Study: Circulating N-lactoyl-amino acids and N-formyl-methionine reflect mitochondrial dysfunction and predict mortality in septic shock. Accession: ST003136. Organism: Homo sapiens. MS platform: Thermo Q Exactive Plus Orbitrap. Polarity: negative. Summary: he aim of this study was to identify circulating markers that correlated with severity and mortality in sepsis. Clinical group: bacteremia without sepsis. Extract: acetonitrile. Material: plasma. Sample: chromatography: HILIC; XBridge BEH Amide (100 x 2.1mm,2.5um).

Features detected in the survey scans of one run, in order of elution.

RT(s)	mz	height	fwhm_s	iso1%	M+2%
231	315.042	5.0e5	10	-	-
231	121.051	4.8e5	7	-	-
231	213.017	4.7e5	8	-	-
231	220.971	3.9e5	11	-	-
231	160.935	3.9e5	5	-	-
231	201.027	3.7e5	13	-	-
231	628.326	3.3e5	5	-	-
231	267.124	3.3e5	6	-	-
231	272.104	3.0e5	5	-	-
231	273.075	2.2e5	10	-	-
231	253.093	2.2e5	7	-	-
231	158.021	2.2e5	13	-	-
231	115.015	2.1e5	15	-	-
231	219.037	2.0e5	8	-	-
231	509.275	1.8e5	4	-	-
231	231.028	1.8e5	11	-	-
231	267.073	1.7e5	7	-	-
231	471.260	1.7e5	6	-	-
231	222.968	1.7e5	10	-	-
231	332.077	1.6e5	6	-	-
231	215.014	1.5e5	10	-	-
231	195.906	1.2e5	13	-	-
231	216.051	1.2e5	8	-	-
231	303.050	1.2e5	5	-	-
231	343.140	1.1e5	5	-	-
231	191.092	9.4e4	7	-	-
231	201.008	8.0e4	7	-	-
231	275.072	8.0e4	7	-	-
231	273.091	7.9e4	18	-	-
231	144.103	7.4e4	6	-	-
231	161.842	6.9e4	9	-	-
231	275.982	6.7e4	10	-	-
231	221.034	5.9e4	5	-	-
233	116.929	9.5e5	18	-	-
233	135.895	9.3e5	7	-	-
233	308.078	7.9e5	6	18	-
233	511.291	7.3e5	5	33	-
233	150.887	6.9e5	11	-	-
233	152.884	6.6e5	11	-	-
233	356.045	5.3e5	5	-	-
